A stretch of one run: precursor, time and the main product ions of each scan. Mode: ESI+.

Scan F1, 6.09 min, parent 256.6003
moz 107.0862 i 50
moz 119.0885 i 55
moz 135.0780 i 98
moz 156.0421 i 34
moz 169.0530 i 67
moz 177.0509 i 38
moz 178.0543 i 43
moz 205.0508 i 40
moz 209.0296 i 34
moz 217.0496 i 69
moz 225.0183 i 33
moz 225.8020 i 36
moz 229.0483 i 80
moz 231.0979 i 34
moz 245.0892 i 100
moz 252.9469 i 36
moz 254.0623 i 36
moz 254.1029 i 56

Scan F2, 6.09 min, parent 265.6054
moz 107.0850 i 10
moz 110.9750 i 11
moz 131.0484 i 11
moz 135.0792 i 20
moz 136.0816 i 9
moz 156.0462 i 11
moz 169.0521 i 38
moz 175.9772 i 7
moz 178.0581 i 33
moz 197.0280 i 6
moz 219.0106 i 6
moz 227.0696 i 7
moz 236.0485 i 7
moz 236.0885 i 42
moz 241.9524 i 6
moz 242.0401 i 8
moz 245.0944 i 53
moz 254.0963 i 100

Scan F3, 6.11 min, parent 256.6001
moz 107.0826 i 22
moz 119.0831 i 32
moz 121.0695 i 19
moz 135.0794 i 100
moz 169.0323 i 21
moz 178.0567 i 36
moz 185.0099 i 23
moz 189.0518 i 20
moz 191.0172 i 20
moz 203.0210 i 20
moz 227.0665 i 32
moz 229.0489 i 29
moz 234.9447 i 33
moz 244.0703 i 23
moz 245.0932 i 70
moz 250.9420 i 25
moz 252.9444 i 39
moz 254.1051 i 26

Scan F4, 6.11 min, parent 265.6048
moz 119.0834 i 15
moz 124.1658 i 8
moz 135.0804 i 51
moz 155.0012 i 7
moz 156.0409 i 11
moz 166.9415 i 7
moz 169.0505 i 19
moz 171.0227 i 6
moz 173.8391 i 8
moz 177.0894 i 11
moz 178.0560 i 48
moz 191.0243 i 13
moz 198.0754 i 7
moz 236.0864 i 34
moz 245.0908 i 70
moz 245.3031 i 6
moz 254.0527 i 6
moz 254.0979 i 100

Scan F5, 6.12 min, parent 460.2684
moz 119.0837 i 100
moz 120.0875 i 7
moz 129.0527 i 8
moz 135.0799 i 27
moz 281.1364 i 16
moz 415.2096 i 60
moz 416.2127 i 15
moz 460.2668 i 55

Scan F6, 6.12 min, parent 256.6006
moz 135.0751 i 68
moz 143.0008 i 31
moz 156.0469 i 38
moz 169.0480 i 61
moz 173.0236 i 29
moz 178.0575 i 45
moz 197.0887 i 29
moz 203.0674 i 29
moz 205.0482 i 98
moz 217.0470 i 74
moz 225.0514 i 46
moz 227.0669 i 60
moz 229.0448 i 46
moz 230.0529 i 47
moz 236.0851 i 63
moz 244.0722 i 65
moz 245.0939 i 100
moz 254.9321 i 42

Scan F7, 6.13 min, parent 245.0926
moz 107.0827 i 34
moz 110.9680 i 54
moz 119.0838 i 31
moz 125.0968 i 36
moz 133.0655 i 31
moz 156.0424 i 35
moz 165.0415 i 33
moz 169.0504 i 68
moz 171.0425 i 26
moz 171.1149 i 27
moz 178.0564 i 100
moz 189.0544 i 63
moz 203.0262 i 41
moz 212.9702 i 33
moz 221.9298 i 30
moz 235.1507 i 30
moz 236.0875 i 85
moz 236.7965 i 33

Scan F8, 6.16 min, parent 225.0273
moz 90.0336 i 23
moz 128.0038 i 9
moz 130.1246 i 10
moz 141.0129 i 100
moz 142.0149 i 12
moz 146.0288 i 17
moz 159.9672 i 12
moz 174.9866 i 9
moz 202.0107 i 82
moz 203.0077 i 19
moz 211.0176 i 65
moz 212.0165 i 15
moz 214.0211 i 50
moz 215.0226 i 20
moz 222.0126 i 20
moz 223.0264 i 22
moz 223.1139 i 11
moz 225.0296 i 23

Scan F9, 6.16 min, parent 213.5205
moz 126.0096 i 12
moz 137.0227 i 10
moz 140.0281 i 13
moz 141.0133 i 100
moz 142.9842 i 7
moz 143.9972 i 9
moz 146.0303 i 8
moz 154.0057 i 7
moz 169.0962 i 6
moz 193.0370 i 9
moz 193.1326 i 6
moz 202.0175 i 49
moz 203.0070 i 7
moz 203.2353 i 11
moz 210.0117 i 8
moz 210.9893 i 9
moz 211.0174 i 92
moz 212.0197 i 28

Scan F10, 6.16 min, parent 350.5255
moz 126.0094 i 5
moz 140.0292 i 34
moz 141.0124 i 29
moz 186.0235 i 11
moz 195.0238 i 57
moz 213.9951 i 11
moz 232.0091 i 20
moz 250.0141 i 6
moz 272.0255 i 7
moz 273.0278 i 5
moz 339.0180 i 100
moz 339.2480 i 4
moz 340.0166 i 36
moz 341.0161 i 17
moz 348.0246 i 68
moz 349.0200 i 20

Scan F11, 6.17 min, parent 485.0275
moz 126.0092 i 6
moz 140.0292 i 16
moz 141.0138 i 22
moz 186.0206 i 25
moz 195.0242 i 100
moz 195.9816 i 5
moz 213.9974 i 22
moz 232.0084 i 36
moz 250.0207 i 14
moz 263.0183 i 6
moz 272.0267 i 18
moz 273.0255 i 11
moz 339.0159 i 64
moz 340.0176 i 33
moz 348.0229 i 42
moz 349.0228 i 30
moz 403.0152 i 5
moz 485.0298 i 59

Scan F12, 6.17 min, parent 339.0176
moz 126.0106 i 11
moz 140.0278 i 40
moz 141.0126 i 25
moz 154.0047 i 10
moz 186.0137 i 9
moz 195.0259 i 71
moz 196.0143 i 9
moz 232.0089 i 20
moz 250.0246 i 8
moz 307.0290 i 12
moz 308.9720 i 10
moz 313.9927 i 8
moz 314.9338 i 9
moz 315.0616 i 16
moz 326.1275 i 9
moz 330.9772 i 11
moz 337.1012 i 100
moz 339.0131 i 73

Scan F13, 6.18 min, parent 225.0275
moz 141.0135 i 93
moz 142.0153 i 7
moz 178.0563 i 7
moz 183.9556 i 7
moz 184.9680 i 8
moz 193.0076 i 15
moz 194.0279 i 6
moz 200.9523 i 7
moz 202.0132 i 41
moz 202.9481 i 6
moz 203.0124 i 21
moz 211.0158 i 100
moz 212.0213 i 13
moz 213.0066 i 6
moz 214.0231 i 39
moz 215.0193 i 20
moz 223.0276 i 13
moz 225.0260 i 27

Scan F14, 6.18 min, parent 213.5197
moz 125.9839 i 17
moz 126.0026 i 7
moz 137.0197 i 11
moz 141.0126 i 79
moz 143.9948 i 16
moz 146.0395 i 9
moz 147.0108 i 9
moz 162.0064 i 22
moz 170.0854 i 8
moz 185.0947 i 9
moz 195.1362 i 13
moz 199.0602 i 8
moz 202.0088 i 36
moz 202.0662 i 8
moz 203.0118 i 12
moz 204.7562 i 11
moz 207.9071 i 8
moz 211.0173 i 100

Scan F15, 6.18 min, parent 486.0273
moz 140.0281 i 20
moz 141.0138 i 33
moz 158.0357 i 11
moz 186.0203 i 21
moz 195.0246 i 54
moz 204.0276 i 8
moz 213.9970 i 10
moz 232.0091 i 26
moz 250.0185 i 29
moz 331.0104 i 11
moz 339.0190 i 100
moz 339.2458 i 7
moz 340.0125 i 24
moz 348.0216 i 54
moz 348.3433 i 9
moz 349.0198 i 27
moz 464.8563 i 7
moz 486.0234 i 85

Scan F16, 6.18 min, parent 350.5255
moz 140.0308 i 22
moz 141.0126 i 24
moz 142.0206 i 5
moz 154.0055 i 9
moz 186.0182 i 22
moz 195.0240 i 100
moz 195.1607 i 7
moz 204.0302 i 8
moz 213.9977 i 23
moz 232.0081 i 22
moz 250.0180 i 32
moz 330.0347 i 6
moz 339.0177 i 81
moz 340.0141 i 43
moz 341.0215 i 13
moz 343.8754 i 6
moz 348.0228 i 99
moz 349.0197 i 30

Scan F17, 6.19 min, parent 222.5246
moz 110.0600 i 17
moz 112.9963 i 19
moz 113.0522 i 20
moz 116.9647 i 36
moz 138.0292 i 17
moz 141.0172 i 65
moz 146.0241 i 35
moz 148.0295 i 30
moz 158.0393 i 17
moz 158.9708 i 17
moz 170.9644 i 22
moz 174.9836 i 21
moz 176.9781 i 43
moz 195.0525 i 21
moz 198.9869 i 25
moz 202.0202 i 44
moz 202.1718 i 25
moz 211.0171 i 100

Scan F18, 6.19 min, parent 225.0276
moz 109.1022 i 12
moz 136.0376 i 11
moz 141.0135 i 74
moz 184.9690 i 31
moz 193.0101 i 15
moz 201.0670 i 14
moz 202.0101 i 64
moz 202.1760 i 12
moz 203.0141 i 29
moz 207.9945 i 11
moz 210.9482 i 15
moz 211.0174 i 100
moz 212.0133 i 37
moz 214.0228 i 27
moz 214.0755 i 12
moz 215.0245 i 21
moz 215.2026 i 12
moz 223.0277 i 12

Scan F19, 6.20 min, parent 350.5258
moz 120.9815 i 15
moz 136.0067 i 12
moz 140.0299 i 16
moz 158.0429 i 12
moz 177.0098 i 11
moz 195.0084 i 27
moz 195.0225 i 33
moz 213.9990 i 17
moz 228.9904 i 11
moz 307.0504 i 11
moz 320.8929 i 12
moz 330.8821 i 13
moz 339.0187 i 100
moz 339.2204 i 11
moz 340.0133 i 30
moz 340.6960 i 14
moz 341.0109 i 22
moz 348.0225 i 41

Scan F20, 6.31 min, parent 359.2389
moz 83.0793 i 7
moz 133.1012 i 7
moz 208.0895 i 7
moz 220.9311 i 11
moz 254.0572 i 6
moz 274.8647 i 7
moz 275.8940 i 10
moz 281.1238 i 10
moz 302.8732 i 7
moz 310.8951 i 8
moz 311.0403 i 7
moz 316.9911 i 6
moz 328.0444 i 6
moz 328.1436 i 6
moz 337.8162 i 9
moz 338.3627 i 9
moz 341.1691 i 9
moz 359.2376 i 100

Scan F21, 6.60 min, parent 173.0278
moz 89.9526 i 8
moz 119.0133 i 14
moz 150.0141 i 100
moz 166.0573 i 12
moz 169.9921 i 12

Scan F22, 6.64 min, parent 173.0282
moz 112.9898 i 8
moz 122.0150 i 5
moz 149.9379 i 6
moz 150.0115 i 100

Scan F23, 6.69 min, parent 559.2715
moz 111.0416 i 8
moz 129.0555 i 13
moz 169.0832 i 13
moz 187.0947 i 57
moz 196.9623 i 10
moz 211.1364 i 11
moz 227.1257 i 27
moz 245.1358 i 14
moz 359.8674 i 9
moz 373.1807 i 13
moz 374.1811 i 10
moz 392.9660 i 10
moz 442.8235 i 10
moz 458.8292 i 10
moz 499.0839 i 10
moz 514.7897 i 10
moz 526.5222 i 9
moz 559.2724 i 100

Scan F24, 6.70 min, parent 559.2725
moz 111.0428 i 32
moz 129.0517 i 9
moz 169.0625 i 7
moz 169.0880 i 11
moz 187.0975 i 45
moz 188.0987 i 13
moz 227.1281 i 9
moz 233.0445 i 7
moz 245.1386 i 6
moz 250.9128 i 6
moz 272.9434 i 6
moz 373.1902 i 13
moz 386.8825 i 6
moz 425.2654 i 6
moz 443.8268 i 6
moz 451.9901 i 7
moz 489.3062 i 6
moz 559.2720 i 100

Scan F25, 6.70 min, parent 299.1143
moz 133.0238 i 28
moz 157.0178 i 33
moz 173.0643 i 100
moz 175.0409 i 56
moz 211.0714 i 30
moz 215.9079 i 41
moz 230.9304 i 58
moz 243.0299 i 35
moz 254.9328 i 29
moz 259.9687 i 30
moz 261.0657 i 36
moz 266.0705 i 38
moz 267.0589 i 28
moz 268.9481 i 28
moz 273.0511 i 45
moz 277.8985 i 29
moz 277.9476 i 45
moz 287.0426 i 31

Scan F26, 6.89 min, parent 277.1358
moz 132.0242 i 7
moz 149.0154 i 11
moz 152.9874 i 7
moz 156.0360 i 16
moz 184.0544 i 8
moz 203.0336 i 7
moz 206.9725 i 8
moz 209.0275 i 7
moz 211.9803 i 11
moz 216.9692 i 17
moz 229.9915 i 24
moz 234.9537 i 27
moz 234.9980 i 9
moz 245.0162 i 8
moz 252.9613 i 8
moz 257.9693 i 11
moz 264.0589 i 8
moz 277.1353 i 100

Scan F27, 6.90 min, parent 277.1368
moz 84.0472 i 14
moz 131.0130 i 12
moz 149.0084 i 16
moz 152.9556 i 12
moz 156.0337 i 27
moz 167.0226 i 14
moz 196.1033 i 14
moz 198.9189 i 11
moz 211.9808 i 11
moz 212.9164 i 14
moz 234.9471 i 21
moz 248.0028 i 11
moz 248.0685 i 12
moz 251.0398 i 12
moz 257.9612 i 17
moz 269.9150 i 15
moz 275.2724 i 11
moz 277.1366 i 100

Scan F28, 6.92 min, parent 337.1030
moz 98.9749 i 9
moz 130.9974 i 8
moz 168.0428 i 9
moz 203.0480 i 10
moz 256.9109 i 8
moz 270.8794 i 8
moz 271.8827 i 8
moz 294.9273 i 12
moz 304.9257 i 8
moz 308.8991 i 23
moz 311.1488 i 9
moz 314.3751 i 8
moz 314.9347 i 10
moz 314.9793 i 9
moz 315.0590 i 8
moz 331.0555 i 10
moz 335.1835 i 7
moz 337.0988 i 100

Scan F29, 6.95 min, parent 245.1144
moz 130.9996 i 9
moz 132.0457 i 9
moz 132.1591 i 8
moz 133.0609 i 6
moz 142.9202 i 8
moz 161.0585 i 10
moz 175.0374 i 8
moz 187.0359 i 18
moz 188.0645 i 8
moz 189.0527 i 8
moz 198.0528 i 9
moz 201.1336 i 8
moz 210.0636 i 11
moz 219.0780 i 8
moz 230.9350 i 8
moz 237.0780 i 8
moz 243.0962 i 6
moz 245.1166 i 100

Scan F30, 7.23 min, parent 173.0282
moz 83.9310 i 11
moz 84.9577 i 8
moz 99.0007 i 6
moz 115.0514 i 10
moz 125.9859 i 11
moz 128.0024 i 12
moz 132.0007 i 15
moz 134.9861 i 15
moz 143.9999 i 14
moz 148.9784 i 14
moz 149.9367 i 13
moz 150.0135 i 100
moz 151.9397 i 7
moz 154.1263 i 9
moz 154.9343 i 6
moz 162.0049 i 13
moz 167.9498 i 9
moz 168.9136 i 7

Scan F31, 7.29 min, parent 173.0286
moz 113.0925 i 12
moz 132.0032 i 20
moz 142.0322 i 16
moz 147.0433 i 14
moz 148.9748 i 18
moz 150.0123 i 100
moz 150.0365 i 6
moz 152.0331 i 20
moz 153.9468 i 9
moz 166.0514 i 17
moz 168.0276 i 22
moz 170.0397 i 18

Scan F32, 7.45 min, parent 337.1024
moz 83.0835 i 7
moz 133.0886 i 9
moz 177.0492 i 8
moz 190.0942 i 10
moz 250.9405 i 10
moz 272.1710 i 12
moz 277.0788 i 9
moz 284.9160 i 9
moz 286.8986 i 8
moz 289.1544 i 10
moz 294.9181 i 9
moz 308.9137 i 8
moz 312.9326 i 15
moz 319.3871 i 9
moz 326.9777 i 8
moz 330.9197 i 14
moz 335.2532 i 8
moz 337.0999 i 100

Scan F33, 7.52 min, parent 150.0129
moz 82.0523 i 13
moz 116.0021 i 8
moz 122.0186 i 8
moz 126.9683 i 7
moz 128.0191 i 15
moz 131.9999 i 9
moz 132.0807 i 13
moz 135.0633 i 10
moz 135.9643 i 7
moz 136.0117 i 5
moz 146.0323 i 11
moz 150.0146 i 100

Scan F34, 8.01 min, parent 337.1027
moz 95.0828 i 5
moz 193.0380 i 5
moz 239.9268 i 7
moz 250.9366 i 5
moz 255.0383 i 5
moz 266.8919 i 7
moz 266.9462 i 7
moz 278.9003 i 7
moz 294.9131 i 8
moz 297.9388 i 6
moz 303.1918 i 8
moz 308.9116 i 15
moz 312.0215 i 6
moz 312.9294 i 14
moz 319.1982 i 5
moz 327.8891 i 11
moz 331.9303 i 5
moz 337.1009 i 100

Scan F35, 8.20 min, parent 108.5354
moz 77.0009 i 11
moz 96.0134 i 14
moz 98.5105 i 100
moz 100.3491 i 6
moz 105.0001 i 11

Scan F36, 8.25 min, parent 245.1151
moz 135.0959 i 5
moz 162.0292 i 9
moz 178.0162 i 5
moz 179.9711 i 5
moz 184.0814 i 6
moz 187.0202 i 6
moz 188.0687 i 5
moz 210.0758 i 6
moz 213.0906 i 7
moz 217.9687 i 6
moz 219.0641 i 6
moz 222.2498 i 5
moz 235.1639 i 8
moz 239.9166 i 8
moz 240.9265 i 10
moz 240.9433 i 9
moz 243.2812 i 4
moz 245.1149 i 100

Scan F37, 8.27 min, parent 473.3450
moz 99.9864 i 7
moz 164.1185 i 7
moz 267.9015 i 6
moz 293.8564 i 6
moz 336.9835 i 6
moz 361.8783 i 7
moz 370.8685 i 6
moz 371.0762 i 9
moz 396.3217 i 6
moz 405.3331 i 6
moz 421.9324 i 9
moz 436.3867 i 7
moz 441.4238 i 7
moz 453.3283 i 6
moz 454.3542 i 6
moz 467.8224 i 7
moz 471.3448 i 6
moz 473.3474 i 100

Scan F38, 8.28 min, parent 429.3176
moz 177.0078 i 6
moz 241.9983 i 8
moz 265.0840 i 6
moz 290.8974 i 8
moz 309.8990 i 7
moz 325.8616 i 8
moz 329.8859 i 9
moz 330.8997 i 10
moz 344.9126 i 8
moz 360.8705 i 7
moz 366.0237 i 9
moz 385.8025 i 8
moz 390.8438 i 10
moz 405.1145 i 9
moz 406.8668 i 8
moz 409.2756 i 7
moz 413.2103 i 7
moz 429.3163 i 100

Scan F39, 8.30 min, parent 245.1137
moz 86.1009 i 5
moz 131.0491 i 8
moz 132.0494 i 6
moz 134.0621 i 11
moz 159.0486 i 6
moz 160.0370 i 13
moz 189.0546 i 15
moz 200.1013 i 7
moz 201.0520 i 12
moz 204.0749 i 9
moz 205.0844 i 7
moz 211.0718 i 7
moz 212.1426 i 6
moz 213.0557 i 6
moz 222.9411 i 10
moz 224.0319 i 11
moz 233.1675 i 8
moz 245.1138 i 100

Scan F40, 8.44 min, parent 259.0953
moz 183.1723 i 4
moz 189.0468 i 8
moz 200.9159 i 3
moz 201.9413 i 5
moz 205.0408 i 3
moz 216.9438 i 3
moz 217.0510 i 6
moz 224.9426 i 5
moz 227.0797 i 6
moz 229.0508 i 7
moz 230.9303 i 5
moz 235.9465 i 3
moz 243.0578 i 12
moz 244.0731 i 7
moz 248.9402 i 7
moz 252.9464 i 17
moz 254.9477 i 4
moz 259.0932 i 100

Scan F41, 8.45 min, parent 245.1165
moz 116.9925 i 9
moz 131.0544 i 17
moz 160.0458 i 10
moz 170.9586 i 8
moz 186.0528 i 9
moz 187.0309 i 7
moz 189.0223 i 8
moz 189.0529 i 21
moz 190.0585 i 8
moz 194.1051 i 11
moz 200.9525 i 11
moz 215.1541 i 11
moz 217.0837 i 10
moz 225.9619 i 10
moz 230.0875 i 13
moz 231.9221 i 11
moz 240.9325 i 8
moz 245.1133 i 100

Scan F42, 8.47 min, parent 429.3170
moz 117.9773 i 6
moz 149.0108 i 8
moz 204.9119 i 7
moz 253.0338 i 6
moz 290.8935 i 6
moz 308.1995 i 6
moz 312.3744 i 6
moz 340.8503 i 6
moz 342.3916 i 7
moz 344.8285 i 8
moz 357.8533 i 9
moz 366.8809 i 6
moz 367.3754 i 6
moz 376.0235 i 6
moz 405.9762 i 6
moz 409.8745 i 7
moz 427.0054 i 6
moz 429.3163 i 100

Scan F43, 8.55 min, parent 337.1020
moz 90.9791 i 78
moz 194.9010 i 81
moz 203.8902 i 94
moz 236.8673 i 62
moz 273.8640 i 53
moz 283.8814 i 50
moz 285.8891 i 75
moz 286.3173 i 91
moz 292.8900 i 84
moz 298.9117 i 100
moz 300.8800 i 59
moz 309.8807 i 69
moz 312.1469 i 100
moz 314.9334 i 66
moz 315.3836 i 72
moz 323.8879 i 69
moz 326.8474 i 69
moz 327.9164 i 53

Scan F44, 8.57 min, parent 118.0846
moz 76.9282 i 8
moz 102.0119 i 8
moz 118.0834 i 100

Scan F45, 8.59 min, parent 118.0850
moz 96.9922 i 5
moz 98.9781 i 12
moz 118.0848 i 100

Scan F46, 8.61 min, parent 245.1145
moz 131.0431 i 9
moz 155.0913 i 17
moz 157.0908 i 12
moz 166.0679 i 12
moz 167.0686 i 14
moz 186.9196 i 15
moz 187.0317 i 9
moz 187.9794 i 12
moz 190.0503 i 13
moz 195.0723 i 12
moz 199.0537 i 8
moz 221.1455 i 42
moz 222.9286 i 10
moz 229.0193 i 9
moz 230.9299 i 26
moz 240.9486 i 13
moz 243.1016 i 12
moz 245.1149 i 100

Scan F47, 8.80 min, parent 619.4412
moz 89.0618 i 5
moz 329.2789 i 4
moz 366.1450 i 4
moz 396.4739 i 4
moz 430.3701 i 4
moz 439.8058 i 4
moz 441.4921 i 5
moz 456.8518 i 5
moz 466.9280 i 7
moz 505.9534 i 4
moz 519.0303 i 4
moz 519.2501 i 4
moz 529.7614 i 4
moz 563.1078 i 4
moz 571.7735 i 4
moz 579.8317 i 4
moz 600.7474 i 4
moz 619.4390 i 100

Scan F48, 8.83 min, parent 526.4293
moz 89.0441 i 13
moz 133.0885 i 23
moz 235.1128 i 13
moz 256.8865 i 13
moz 259.0958 i 13
moz 283.1713 i 19
moz 310.9010 i 14
moz 327.1996 i 100
moz 328.2049 i 17
moz 347.8909 i 16
moz 384.4236 i 16
moz 425.2506 i 14
moz 435.7803 i 13
moz 437.5348 i 13
moz 438.3224 i 15
moz 498.2718 i 13
moz 507.8514 i 14
moz 526.4293 i 83

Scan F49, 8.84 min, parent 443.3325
moz 161.0566 i 6
moz 193.9423 i 4
moz 207.8765 i 5
moz 309.8154 i 5
moz 320.8770 i 6
moz 326.9034 i 5
moz 361.3947 i 6
moz 376.8744 i 5
moz 378.3680 i 7
moz 380.0838 i 8
moz 386.8855 i 5
moz 389.8463 i 5
moz 402.8607 i 5
moz 403.2473 i 6
moz 405.2926 i 5
moz 410.8501 i 6
moz 419.8437 i 14
moz 443.3341 i 100

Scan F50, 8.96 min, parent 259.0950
moz 152.9794 i 6
moz 155.9117 i 7
moz 194.9084 i 8
moz 198.9168 i 8
moz 201.0549 i 14
moz 202.0233 i 8
moz 211.7673 i 7
moz 216.9285 i 15
moz 217.0494 i 12
moz 227.0715 i 7
moz 228.9108 i 9
moz 229.0520 i 10
moz 230.9255 i 10
moz 234.8475 i 12
moz 242.9220 i 8
moz 255.9445 i 8
moz 257.2607 i 7
moz 259.0932 i 100

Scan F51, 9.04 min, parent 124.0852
moz 84.9577 i 23
moz 102.9692 i 5
moz 109.0320 i 5
moz 110.9940 i 6
moz 116.9646 i 3
moz 124.0857 i 100

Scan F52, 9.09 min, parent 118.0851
moz 88.0047 i 10
moz 118.0844 i 100

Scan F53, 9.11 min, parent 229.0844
moz 158.0695 i 3
moz 161.0622 i 4
moz 169.0258 i 4
moz 173.0526 i 3
moz 175.0408 i 10
moz 186.9474 i 3
moz 187.0394 i 8
moz 187.1623 i 3
moz 188.0447 i 4
moz 192.0134 i 3
moz 199.0274 i 4
moz 200.9337 i 4
moz 201.0889 i 3
moz 208.0613 i 4
moz 209.9510 i 5
moz 223.9662 i 3
moz 226.8995 i 4
moz 229.0829 i 100

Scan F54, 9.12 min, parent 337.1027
moz 134.0132 i 13
moz 150.9884 i 10
moz 168.9865 i 12
moz 191.9403 i 17
moz 199.0355 i 7
moz 200.0387 i 12
moz 262.9452 i 11
moz 268.8744 i 8
moz 274.9375 i 8
moz 276.8726 i 12
moz 282.1097 i 7
moz 290.9149 i 14
moz 292.9303 i 11
moz 305.8931 i 11
moz 313.9221 i 8
moz 331.8817 i 10
moz 331.9193 i 9
moz 337.1051 i 100

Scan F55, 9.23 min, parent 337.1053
moz 82.0236 i 8
moz 119.0822 i 8
moz 148.8996 i 9
moz 210.0967 i 12
moz 224.8620 i 8
moz 261.1174 i 11
moz 277.2306 i 12
moz 290.8944 i 9
moz 297.1425 i 11
moz 303.2744 i 11
moz 310.9053 i 18
moz 312.0296 i 8
moz 312.3811 i 9
moz 321.8741 i 10
moz 326.9242 i 9
moz 328.4087 i 9
moz 329.8626 i 8
moz 337.1068 i 100

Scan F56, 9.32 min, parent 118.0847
moz 108.9586 i 4
moz 118.0843 i 100

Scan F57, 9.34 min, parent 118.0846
moz 91.0842 i 6
moz 109.0212 i 5
moz 118.0861 i 100

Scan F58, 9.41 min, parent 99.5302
moz 88.0215 i 80
moz 96.0076 i 74
moz 98.0182 i 100

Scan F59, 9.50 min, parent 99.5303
moz 80.9899 i 19
moz 87.0083 i 65
moz 88.0223 i 89
moz 91.0626 i 35
moz 97.0112 i 100
moz 98.0061 i 50

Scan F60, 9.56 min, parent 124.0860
moz 78.9022 i 7
moz 84.9614 i 11
moz 97.0271 i 6
moz 109.0422 i 5
moz 115.9659 i 5
moz 124.0845 i 100

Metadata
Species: Citrus sinensis
MS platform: maXis 4G
Study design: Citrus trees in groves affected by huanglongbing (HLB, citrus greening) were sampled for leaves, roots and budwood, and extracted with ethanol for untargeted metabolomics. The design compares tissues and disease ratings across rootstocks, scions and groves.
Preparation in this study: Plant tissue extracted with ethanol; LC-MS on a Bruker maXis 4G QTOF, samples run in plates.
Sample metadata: health: Sick; material: Leaf; genotype: rootstock: Sour Orange; hlb disease rating: 3.5; strain: Parson Brown
Title: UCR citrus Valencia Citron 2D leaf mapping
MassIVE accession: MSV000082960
